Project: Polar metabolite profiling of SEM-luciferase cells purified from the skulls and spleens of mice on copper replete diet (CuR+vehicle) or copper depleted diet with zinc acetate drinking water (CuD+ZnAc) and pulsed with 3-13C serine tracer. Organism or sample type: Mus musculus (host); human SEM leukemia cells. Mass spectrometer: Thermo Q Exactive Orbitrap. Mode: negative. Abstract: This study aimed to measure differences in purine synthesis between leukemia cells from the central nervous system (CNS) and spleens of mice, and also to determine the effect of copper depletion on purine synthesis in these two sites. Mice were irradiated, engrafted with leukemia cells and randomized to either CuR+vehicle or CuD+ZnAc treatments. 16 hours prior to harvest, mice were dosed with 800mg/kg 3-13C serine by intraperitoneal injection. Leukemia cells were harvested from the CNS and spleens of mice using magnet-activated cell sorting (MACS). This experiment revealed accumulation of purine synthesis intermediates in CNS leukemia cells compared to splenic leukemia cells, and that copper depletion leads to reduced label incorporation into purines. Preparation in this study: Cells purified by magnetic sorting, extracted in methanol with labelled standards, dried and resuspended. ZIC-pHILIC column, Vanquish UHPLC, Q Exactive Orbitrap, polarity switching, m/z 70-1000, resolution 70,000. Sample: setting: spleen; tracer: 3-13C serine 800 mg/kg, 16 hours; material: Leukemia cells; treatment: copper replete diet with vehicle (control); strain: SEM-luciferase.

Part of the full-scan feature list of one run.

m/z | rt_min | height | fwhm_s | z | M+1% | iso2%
88.985 | 11.42 | 7.3e5 | 13 | - | - | -
215.057 | 11.42 | 6.1e5 | 16 | - | - | -
312.944 | 11.42 | 4.3e5 | 13 | - | - | -
263.005 | 11.42 | 3.4e5 | 25 | - | - | -
335.063 | 11.42 | 3.4e5 | 40 | - | - | -
251.078 | 11.42 | 2.3e5 | 16 | - | - | -
425.095 | 11.42 | 2.0e5 | 39 | - | - | -
320.916 | 11.42 | 1.6e5 | 14 | - | - | -
116.007 | 11.42 | 1.1e5 | 26 | - | - | -
162.020 | 11.42 | 1.0e5 | 21 | - | - | -
288.005 | 11.44 | 2.8e5 | 15 | - | - | -
424.921 | 11.44 | 2.3e5 | 13 | - | - | -
214.000 | 11.44 | 1.9e5 | 92 | - | - | -
89.010 | 11.44 | 1.9e5 | 13 | - | - | -
333.020 | 11.44 | 1.8e5 | 90 | - | - | -
348.918 | 11.44 | 1.7e5 | 20 | - | - | -
167.005 | 11.44 | 1.3e5 | 40 | - | - | -
290.005 | 11.44 | 1.1e5 | 12 | - | - | -
224.057 | 11.44 | 1.0e5 | 25 | - | - | -
270.940 | 11.46 | 9.4e5 | 19 | - | - | -
287.954 | 11.46 | 7.7e5 | 18 | - | - | -
245.012 | 11.46 | 3.6e5 | 16 | - | - | -
611.149 | 11.46 | 3.6e5 | 12 | - | - | -
289.950 | 11.46 | 2.7e5 | 23 | - | - | -
208.938 | 11.46 | 2.7e5 | 22 | - | - | -
588.077 | 11.46 | 2.5e5 | 13 | - | - | -
423.080 | 11.46 | 1.8e5 | 32 | - | - | -
308.073 | 11.46 | 1.8e5 | 14 | - | - | -
87.045 | 11.46 | 1.5e5 | 20 | - | - | -
365.932 | 11.46 | 1.4e5 | 8 | - | - | -
320.925 | 11.46 | 1.1e5 | 15 | - | - | -
88.995 | 11.46 | 8.8e4 | 8 | - | - | -
265.021 | 11.48 | 2.9e6 | 28 | 1 | 9 | 4
288.950 | 11.48 | 2.7e6 | 19 | - | - | -
281.016 | 11.48 | 8.6e5 | 28 | - | - | -
203.020 | 11.48 | 7.0e5 | 14 | - | - | -
166.976 | 11.48 | 4.8e5 | 13 | - | - | -
366.928 | 11.48 | 3.4e5 | 19 | - | - | -
155.035 | 11.48 | 2.9e5 | 20 | - | - | -
269.943 | 11.48 | 2.7e5 | 15 | - | - | -
235.010 | 11.48 | 2.7e5 | 12 | - | - | -
130.051 | 11.48 | 1.9e5 | 54 | - | - | -
172.971 | 11.48 | 1.9e5 | 57 | - | - | -
263.041 | 11.48 | 1.6e5 | 26 | - | - | -
279.000 | 11.48 | 1.6e5 | 61 | - | - | -
212.970 | 11.48 | 1.3e5 | 13 | - | - | -
170.119 | 11.48 | 1.2e5 | 21 | - | - | -
197.959 | 11.48 | 1.1e5 | 19 | - | - | -
127.004 | 11.50 | 2.5e6 | 8 | - | - | -
617.156 | 11.50 | 4.1e5 | 11 | - | - | -
115.077 | 11.50 | 2.4e5 | 8 | - | - | -
198.955 | 11.50 | 2.4e5 | 19 | - | - | -
186.114 | 11.50 | 9.9e4 | 13 | - | - | -
409.045 | 11.52 | 1.9e6 | 20 | 1 | 19 | -
303.037 | 11.52 | 9.0e5 | 20 | 1 | 17 | -
112.988 | 11.52 | 8.8e5 | 41 | - | - | -
408.048 | 11.52 | 5.5e5 | 16 | - | - | -
205.000 | 11.52 | 4.1e5 | 23 | - | - | -
118.051 | 11.52 | 1.7e5 | 101 | - | - | -
305.069 | 11.52 | 1.6e5 | 13 | - | - | -
108.046 | 11.52 | 1.3e5 | 28 | - | - | -
125.007 | 11.54 | 4.4e5 | 27 | - | - | -
231.052 | 11.54 | 2.5e5 | 18 | - | - | -
202.036 | 11.54 | 1.4e5 | 30 | - | - | -
143.072 | 11.54 | 1.4e5 | 25 | - | - | -
81.046 | 11.54 | 1.2e5 | 11 | - | - | -
139.015 | 11.54 | 1.1e5 | 6 | - | - | -
189.005 | 11.54 | 1.0e5 | 11 | - | - | -
391.034 | 11.56 | 1.1e6 | 28 | 1 | 13 | -
231.015 | 11.56 | 1.7e5 | 18 | - | - | -
171.988 | 11.56 | 1.0e5 | 12 | - | - | -
541.087 | 11.56 | 8.5e4 | 7 | - | - | -
154.960 | 11.56 | 8.0e4 | 7 | - | - | -
138.971 | 11.58 | 3.0e5 | 8 | - | - | -
203.057 | 11.58 | 2.4e5 | 30 | - | - | -
247.058 | 11.58 | 1.6e5 | 8 | - | - | -
261.073 | 11.58 | 1.5e5 | 8 | - | - | -
221.155 | 11.58 | 1.2e5 | 23 | - | - | -
125.036 | 11.58 | 1.1e5 | 15 | - | - | -
505.085 | 11.58 | 1.1e5 | 11 | - | - | -
118.942 | 11.60 | 9.4e5 | 40 | - | - | -
272.042 | 11.60 | 7.2e5 | 14 | - | - | -
153.991 | 11.60 | 5.6e5 | 33 | - | - | -
396.972 | 11.60 | 3.0e5 | 13 | - | - | -
335.018 | 11.60 | 2.8e5 | 32 | - | - | -
127.040 | 11.60 | 1.4e5 | 12 | - | - | -
227.021 | 11.60 | 1.3e5 | 19 | - | - | -
336.860 | 11.60 | 1.1e5 | 7 | - | - | -
201.077 | 11.60 | 1.1e5 | 13 | - | - | -
199.062 | 11.60 | 1.0e5 | 11 | - | - | -
216.910 | 11.62 | 4.9e5 | 16 | - | - | -
98.956 | 11.62 | 3.7e5 | 30 | - | - | -
492.933 | 11.62 | 2.4e5 | 39 | - | - | -
179.036 | 11.62 | 1.3e5 | 7 | - | - | -
121.041 | 11.62 | 1.1e5 | 14 | - | - | -
82.961 | 11.62 | 1.0e5 | 12 | - | - | -
186.005 | 11.64 | 2.4e6 | 16 | 1 | 8 | -
142.015 | 11.64 | 1.0e6 | 16 | - | - | -
194.928 | 11.64 | 2.5e5 | 25 | - | - | -
206.164 | 11.64 | 1.1e5 | 16 | - | - | -
497.080 | 11.64 | 1.1e5 | 8 | - | - | -
341.197 | 11.64 | 1.0e5 | 20 | - | - | -
106.993 | 11.64 | 9.5e4 | 8 | - | - | -
215.093 | 11.64 | 8.2e4 | 9 | - | - | -
118.952 | 11.64 | 7.8e4 | 8 | - | - | -
124.017 | 11.66 | 2.8e6 | 7 | - | - | -
158.010 | 11.66 | 3.1e5 | 20 | - | - | -
170.994 | 11.66 | 3.1e5 | 12 | - | - | -
319.990 | 11.66 | 2.1e5 | 19 | - | - | -
261.026 | 11.66 | 1.3e5 | 14 | - | - | -
416.029 | 11.66 | 1.1e5 | 12 | - | - | -
216.919 | 11.66 | 1.1e5 | 8 | - | - | -
258.922 | 11.66 | 1.1e5 | 8 | - | - | -
141.020 | 11.68 | 2.7e5 | 29 | - | - | -
213.078 | 11.68 | 1.4e5 | 18 | - | - | -
167.035 | 11.68 | 1.1e5 | 13 | - | - | -
235.122 | 11.68 | 9.9e4 | 12 | - | - | -
334.051 | 11.70 | 5.5e5 | 23 | - | - | -
197.046 | 11.70 | 1.2e5 | 9 | - | - | -
81.046 | 11.70 | 1.1e5 | 13 | - | - | -
239.141 | 11.70 | 1.0e5 | 12 | - | - | -
176.035 | 11.70 | 9.9e4 | 12 | - | - | -
365.038 | 11.71 | 9.3e5 | 16 | - | - | -
191.011 | 11.71 | 3.9e5 | 8 | - | - | -
331.032 | 11.71 | 3.1e5 | 21 | - | - | -
129.092 | 11.71 | 1.8e5 | 14 | - | - | -
236.106 | 11.71 | 1.5e5 | 55 | - | - | -
252.961 | 11.71 | 1.3e5 | 7 | - | - | -
157.088 | 11.71 | 1.2e5 | 14 | - | - | -
189.077 | 11.71 | 1.0e5 | 11 | - | - | -
190.950 | 11.71 | 9.0e4 | 9 | - | - | -
125.025 | 11.73 | 2.7e6 | 18 | 1 | 7 | -
374.043 | 11.73 | 1.2e5 | 8 | - | - | -
380.987 | 11.73 | 1.1e5 | 22 | - | - | -
91.040 | 11.73 | 8.8e4 | 15 | - | - | -
442.019 | 11.75 | 9.5e5 | 15 | 1 | 18 | -
170.010 | 11.75 | 2.9e5 | 65 | - | - | -
259.055 | 11.75 | 1.7e5 | 22 | - | - | -
251.962 | 11.77 | 1.1e6 | 15 | 2 | 29 | -
375.039 | 11.77 | 4.1e5 | 19 | - | - | -
163.077 | 11.77 | 1.9e5 | 65 | - | - | -
135.971 | 11.77 | 1.7e5 | 22 | - | - | -
156.019 | 11.77 | 1.5e5 | 19 | - | - | -
82.030 | 11.77 | 1.5e5 | 25 | - | - | -
136.004 | 11.77 | 1.3e5 | 11 | - | - | -
166.052 | 11.77 | 1.1e5 | 9 | - | - | -
118.023 | 11.77 | 1.1e5 | 18 | - | - | -
208.987 | 11.77 | 1.0e5 | 15 | - | - | -
402.996 | 11.79 | 1.6e6 | 15 | 1 | 13 | -
504.930 | 11.79 | 1.0e6 | 15 | 1 | 32 | 16
294.994 | 11.79 | 1.0e6 | 18 | - | - | -
318.048 | 11.79 | 4.7e5 | 27 | - | - | -
390.038 | 11.79 | 3.4e5 | 28 | - | - | -
293.998 | 11.79 | 3.0e5 | 13 | - | - | -
504.946 | 11.79 | 2.8e5 | 9 | - | - | -
175.019 | 11.79 | 2.4e5 | 11 | - | - | -
287.924 | 11.79 | 2.0e5 | 36 | - | - | -
287.042 | 11.79 | 1.6e5 | 28 | - | - | -
194.030 | 11.79 | 1.5e5 | 9 | - | - | -
449.059 | 11.79 | 1.5e5 | 12 | - | - | -
125.036 | 11.79 | 1.3e5 | 8 | - | - | -
256.047 | 11.79 | 1.1e5 | 9 | - | - | -
112.012 | 11.81 | 4.2e5 | 22 | - | - | -
191.012 | 11.81 | 4.0e5 | 12 | - | - | -
351.058 | 11.81 | 2.2e5 | 20 | - | - | -
113.036 | 11.81 | 1.6e5 | 32 | - | - | -
277.145 | 11.81 | 1.5e5 | 51 | - | - | -
273.465 | 11.81 | 1.4e5 | 7 | - | - | -
291.027 | 11.81 | 1.0e5 | 11 | - | - | -
433.064 | 11.83 | 1.3e5 | 22 | - | - | -
201.983 | 11.83 | 1.1e5 | 14 | - | - | -
179.036 | 11.83 | 1.0e5 | 7 | - | - | -
110.991 | 11.85 | 2.8e6 | 81 | - | - | -
207.015 | 11.85 | 9.7e5 | 15 | - | - | -
372.972 | 11.85 | 5.6e5 | 22 | - | - | -
219.052 | 11.85 | 2.3e5 | 9 | - | - | -
214.000 | 11.85 | 1.7e5 | 13 | - | - | -
215.986 | 11.85 | 1.6e5 | 6 | - | - | -
335.053 | 11.85 | 1.3e5 | 20 | - | - | -
100.012 | 11.85 | 1.1e5 | 8 | - | - | -
272.993 | 11.85 | 1.0e5 | 9 | - | - | -
363.037 | 11.87 | 3.4e5 | 12 | - | - | -
323.030 | 11.87 | 3.0e5 | 27 | - | - | -
123.994 | 11.87 | 2.1e5 | 21 | - | - | -
310.989 | 11.87 | 1.9e5 | 11 | - | - | -
476.896 | 11.87 | 1.5e5 | 9 | - | - | -
144.976 | 11.87 | 1.3e5 | 6 | - | - | -
366.971 | 11.87 | 1.2e5 | 28 | - | - | -
146.025 | 11.87 | 1.0e5 | 22 | - | - | -
108.992 | 11.89 | 1.8e6 | 7 | - | - | -
110.025 | 11.89 | 1.4e6 | 343 | - | - | -
182.994 | 11.89 | 3.2e5 | 25 | - | - | -
237.078 | 11.89 | 1.9e5 | 15 | - | - | -
175.062 | 11.89 | 1.6e5 | 22 | - | - | -
456.994 | 11.89 | 1.2e5 | 6 | - | - | -
291.009 | 11.89 | 1.2e5 | 13 | - | - | -
101.036 | 11.91 | 2.5e5 | 13 | - | - | -
359.027 | 11.93 | 1.4e6 | 18 | - | - | -
421.064 | 11.93 | 9.5e5 | 20 | - | - | -
288.918 | 11.93 | 8.6e5 | 169 | - | - | -
474.899 | 11.93 | 4.1e5 | 25 | - | - | -
153.031 | 11.93 | 1.9e5 | 85 | - | - | -
124.004 | 11.95 | 3.3e5 | 8 | - | - | -
604.071 | 11.95 | 2.7e5 | 13 | - | - | -
453.090 | 11.97 | 7.0e5 | 83 | - | - | -
459.907 | 11.97 | 6.3e5 | 11 | - | - | -
277.057 | 11.97 | 5.9e5 | 22 | - | - | -
197.959 | 11.97 | 2.9e5 | 12 | - | - | -
123.986 | 11.97 | 2.9e5 | 12 | - | - | -
112.004 | 11.97 | 2.4e5 | 12 | - | - | -
138.990 | 11.97 | 1.7e5 | 8 | - | - | -
321.047 | 11.99 | 5.6e5 | 19 | - | - | -
344.978 | 11.99 | 4.4e5 | 7 | - | - | -
300.037 | 11.99 | 3.1e5 | 37 | - | - | -
291.036 | 11.99 | 3.0e5 | 21 | - | - | -
140.997 | 11.99 | 2.0e5 | 19 | - | - | -
106.967 | 11.99 | 1.7e5 | 21 | - | - | -
197.975 | 12.01 | 1.9e6 | 21 | - | - | -
156.001 | 12.01 | 1.5e6 | 20 | - | - | -
153.989 | 12.01 | 1.0e6 | 13 | - | - | -
154.049 | 12.01 | 7.9e5 | 14 | - | - | -
107.996 | 12.01 | 7.4e5 | 21 | - | - | -
197.910 | 12.01 | 5.8e5 | 18 | - | - | -
123.994 | 12.01 | 4.8e5 | 12 | - | - | -
123.995 | 12.01 | 3.9e5 | 19 | - | - | -
138.971 | 12.01 | 2.0e5 | 11 | - | - | -
154.997 | 12.03 | 2.0e6 | 18 | - | - | -
125.007 | 12.03 | 1.7e6 | 20 | - | - | -
247.010 | 12.03 | 1.2e6 | 13 | - | - | -
126.986 | 12.03 | 8.6e5 | 18 | - | - | -
201.041 | 12.03 | 6.1e5 | 15 | - | - | -
153.987 | 12.03 | 5.5e5 | 14 | - | - | -
418.964 | 12.03 | 5.2e5 | 13 | - | - | -
153.947 | 12.03 | 4.7e5 | 12 | - | - | -
96.004 | 12.03 | 3.9e5 | 16 | - | - | -
245.031 | 12.03 | 3.1e5 | 19 | - | - | -
201.987 | 12.03 | 2.2e5 | 18 | - | - | -
205.036 | 12.03 | 1.9e5 | 15 | - | - | -
219.969 | 12.05 | 1.8e6 | 19 | - | - | -
198.063 | 12.05 | 1.2e6 | 16 | - | - | -
197.972 | 12.05 | 1.1e6 | 16 | - | - | -
154.985 | 12.05 | 3.5e5 | 20 | - | - | -
154.981 | 12.05 | 3.4e5 | 13 | - | - | -
200.994 | 12.05 | 3.3e5 | 16 | - | - | -
263.041 | 12.05 | 2.5e5 | 22 | - | - | -
105.022 | 12.05 | 2.1e5 | 11 | - | - | -
139.994 | 12.06 | 2.8e6 | 18 | - | - | -
151.994 | 12.06 | 2.6e6 | 18 | - | - | -
198.061 | 12.06 | 1.1e6 | 9 | - | - | -
154.994 | 12.06 | 9.4e5 | 15 | - | - | -
164.018 | 12.06 | 4.7e5 | 20 | - | - | -
297.913 | 12.06 | 4.4e5 | 19 | - | - | -
82.996 | 12.06 | 4.3e5 | 16 | - | - | -
259.962 | 12.06 | 2.8e5 | 22 | - | - | -
138.990 | 12.06 | 2.7e5 | 13 | - | - | -
410.961 | 12.06 | 2.7e5 | 26 | - | - | -
116.960 | 12.06 | 2.2e5 | 8 | - | - | -
458.904 | 12.08 | 3.2e6 | 39 | - | - | -
135.987 | 12.08 | 2.3e6 | 18 | - | - | -
98.490 | 12.08 | 1.7e6 | 16 | - | - | -
80.965 | 12.08 | 1.7e6 | 26 | - | - | -
107.992 | 12.08 | 1.6e6 | 20 | - | - | -
338.990 | 12.08 | 5.3e5 | 22 | - | - | -
166.055 | 12.08 | 4.5e5 | 13 | - | - | -
95.014 | 12.08 | 3.8e5 | 20 | - | - | -
183.013 | 12.08 | 3.7e5 | 12 | - | - | -
91.717 | 12.08 | 2.9e5 | 21 | - | - | -
431.048 | 12.08 | 1.8e5 | 42 | - | - | -
138.986 | 12.10 | 3.0e6 | 20 | 1 | 10 | -
168.984 | 12.10 | 2.4e6 | 19 | - | - | -
108.004 | 12.10 | 2.1e6 | 18 | - | - | -
215.978 | 12.10 | 9.5e5 | 20 | - | - | -
153.945 | 12.10 | 5.9e5 | 15 | - | - | -
107.000 | 12.10 | 5.5e5 | 14 | - | - | -
187.025 | 12.10 | 4.8e5 | 54 | - | - | -
155.977 | 12.10 | 4.2e5 | 16 | - | - | -
235.943 | 12.10 | 3.4e5 | 13 | - | - | -
327.182 | 12.10 | 1.9e5 | 14 | - | - | -
153.991 | 12.12 | 2.0e6 | 19 | - | - | -
460.902 | 12.12 | 1.8e6 | 34 | 1 | 14 | -
154.006 | 12.12 | 9.6e5 | 18 | - | - | -
317.937 | 12.12 | 4.7e5 | 16 | - | - | -
236.998 | 12.12 | 4.5e5 | 32 | - | - | -
381.050 | 12.12 | 4.3e5 | 13 | - | - | -
137.998 | 12.12 | 4.2e5 | 16 | - | - | -
161.036 | 12.12 | 4.0e5 | 46 | - | - | -
167.989 | 12.12 | 3.9e5 | 20 | - | - | -
481.979 | 12.14 | 1.9e6 | 15 | 1 | 16 | -
357.029 | 12.14 | 7.9e5 | 5 | - | - | -
337.042 | 12.14 | 6.3e5 | 16 | - | - | -
124.999 | 12.14 | 3.7e5 | 20 | - | - | -
199.978 | 12.14 | 2.7e5 | 12 | - | - | -
98.991 | 12.14 | 2.6e5 | 22 | - | - | -
287.924 | 12.14 | 1.8e5 | 16 | - | - | -
153.992 | 12.16 | 1.5e6 | 8 | - | - | -
402.012 | 12.16 | 4.3e5 | 14 | - | - | -
154.011 | 12.16 | 3.2e5 | 7 | - | - | -
354.962 | 12.16 | 2.3e5 | 12 | - | - | -
87.045 | 12.16 | 1.3e5 | 54 | - | - | -
85.030 | 12.18 | 2.6e6 | 16 | - | - | -
73.030 | 12.18 | 3.9e5 | 21 | - | - | -
261.062 | 12.18 | 1.9e5 | 16 | - | - | -
101.025 | 12.20 | 2.3e6 | 244 | 1 | 5 | -
349.043 | 12.20 | 1.3e6 | 15 | - | - | -
251.470 | 12.20 | 4.4e5 | 20 | - | - | -
281.249 | 12.20 | 2.3e5 | 16 | - | - | -
318.048 | 12.20 | 2.0e5 | 21 | - | - | -
365.038 | 12.20 | 1.9e5 | 12 | - | - | -
433.064 | 12.20 | 1.4e5 | 22 | - | - | -
108.022 | 12.20 | 1.3e5 | 33 | - | - | -
257.031 | 12.22 | 5.2e5 | 14 | - | - | -
304.080 | 12.22 | 3.3e5 | 11 | - | - | -
503.947 | 12.22 | 2.3e5 | 13 | - | - | -
123.987 | 12.22 | 1.4e5 | 6 | - | - | -
249.062 | 12.24 | 1.7e5 | 15 | - | - | -
126.028 | 12.24 | 1.4e5 | 20 | - | - | -
197.959 | 12.24 | 1.4e5 | 13 | - | - | -
143.035 | 12.26 | 1.4e5 | 20 | - | - | -
247.047 | 12.26 | 1.3e5 | 23 | - | - | -
259.047 | 12.28 | 6.2e5 | 19 | - | - | -
383.048 | 12.28 | 4.5e5 | 26 | - | - | -
267.073 | 12.28 | 3.9e5 | 14 | - | - | -
462.067 | 12.28 | 2.8e5 | 14 | - | - | -
233.031 | 12.28 | 2.0e5 | 20 | - | - | -
426.024 | 12.28 | 1.5e5 | 14 | - | - | -
351.058 | 12.28 | 1.3e5 | 49 | - | - | -
89.992 | 12.28 | 1.2e5 | 14 | - | - | -
82.961 | 12.28 | 1.0e5 | 31 | - | - | -
286.920 | 12.30 | 1.7e6 | 175 | - | - | -
339.058 | 12.30 | 1.3e6 | 16 | 1 | 15 | -
319.032 | 12.30 | 1.2e6 | 15 | 1 | 14 | -
461.059 | 12.30 | 4.5e5 | 20 | - | - | -
449.058 | 12.30 | 3.5e5 | 29 | - | - | -
141.020 | 12.30 | 2.8e5 | 70 | - | - | -
195.030 | 12.30 | 1.6e5 | 65 | - | - | -
259.978 | 12.30 | 1.6e5 | 68 | - | - | -
219.015 | 12.30 | 1.5e5 | 11 | - | - | -
171.988 | 12.30 | 1.4e5 | 19 | - | - | -
454.093 | 12.30 | 1.4e5 | 18 | - | - | -
298.157 | 12.30 | 1.3e5 | 80 | - | - | -
241.036 | 12.30 | 1.3e5 | 68 | - | - | -
139.040 | 12.30 | 1.2e5 | 11 | - | - | -
191.057 | 12.30 | 1.1e5 | 23 | - | - | -
166.044 | 12.30 | 9.8e4 | 28 | - | - | -
72.009 | 12.30 | 8.2e4 | 9 | - | - | -
504.931 | 12.32 | 1.3e5 | 18 | - | - | -
239.141 | 12.32 | 1.3e5 | 18 | - | - | -
251.042 | 12.32 | 1.3e5 | 21 | - | - | -
151.052 | 12.32 | 1.2e5 | 40 | - | - | -
277.021 | 12.32 | 7.5e4 | 8 | - | - | -
112.988 | 12.34 | 6.7e5 | 26 | - | - | -
175.032 | 12.34 | 1.7e5 | 92 | - | - | -
435.079 | 12.34 | 1.5e5 | 7 | - | - | -
225.041 | 12.34 | 1.3e5 | 9 | - | - | -
229.977 | 12.36 | 9.4e5 | 109 | - | - | -
219.052 | 12.36 | 2.9e5 | 22 | - | - | -
130.999 | 12.36 | 2.2e5 | 27 | - | - | -
193.025 | 12.36 | 1.4e5 | 51 | - | - | -
114.937 | 12.36 | 1.2e5 | 68 | - | - | -
394.993 | 12.36 | 1.1e5 | 154 | - | - | -
382.966 | 12.36 | 8.4e4 | 21 | - | - | -
223.025 | 12.36 | 7.7e4 | 26 | - | - | -
99.009 | 12.38 | 1.6e6 | 200 | - | - | -
323.030 | 12.38 | 8.8e4 | 13 | - | - | -
396.971 | 12.40 | 2.2e5 | 8 | - | - | -
315.037 | 12.40 | 2.1e5 | 23 | - | - | -
249.026 | 12.40 | 1.7e5 | 11 | - | - | -
405.069 | 12.40 | 8.8e4 | 9 | - | - | -
164.989 | 12.40 | 8.3e4 | 16 | - | - | -
163.062 | 12.40 | 7.1e4 | 9 | - | - | -
138.971 | 12.40 | 6.1e4 | 16 | - | - | -
173.029 | 12.42 | 1.5e5 | 27 | - | - | -
516.966 | 12.42 | 1.2e5 | 16 | - | - | -
422.089 | 12.42 | 1.2e5 | 9 | - | - | -
154.960 | 12.42 | 1.2e5 | 35 | - | - | -
139.023 | 12.42 | 1.1e5 | 56 | - | - | -
393.051 | 12.42 | 1.1e5 | 26 | - | - | -
103.040 | 12.42 | 6.8e4 | 12 | - | - | -
215.129 | 12.42 | 6.4e4 | 11 | - | - | -
96.970 | 12.44 | 2.0e6 | 9 | - | - | -
375.039 | 12.44 | 1.1e5 | 9 | - | - | -
184.062 | 12.44 | 9.5e4 | 19 | - | - | -
243.180 | 12.44 | 8.7e4 | 75 | - | - | -
209.977 | 12.44 | 7.7e4 | 13 | - | - | -
175.017 | 12.46 | 2.1e5 | 26 | - | - | -
125.900 | 12.46 | 1.9e5 | 14 | - | - | -
281.016 | 12.46 | 1.4e5 | 52 | - | - | -
215.093 | 12.46 | 9.7e4 | 11 | - | - | -
394.940 | 12.46 | 9.6e4 | 11 | - | - | -
341.110 | 12.46 | 9.1e4 | 35 | - | - | -
392.049 | 12.47 | 5.1e5 | 31 | - | - | -
207.030 | 12.47 | 1.6e5 | 78 | - | - | -
229.036 | 12.47 | 1.6e5 | 51 | - | - | -
142.028 | 12.47 | 1.2e5 | 29 | - | - | -
201.005 | 12.47 | 9.8e4 | 14 | - | - | -
297.084 | 12.47 | 9.5e4 | 12 | - | - | -
170.046 | 12.47 | 7.4e4 | 19 | - | - | -
428.934 | 12.47 | 6.1e4 | 13 | - | - | -
112.988 | 12.49 | 8.0e5 | 11 | - | - | -
341.074 | 12.49 | 3.0e5 | 19 | - | - | -
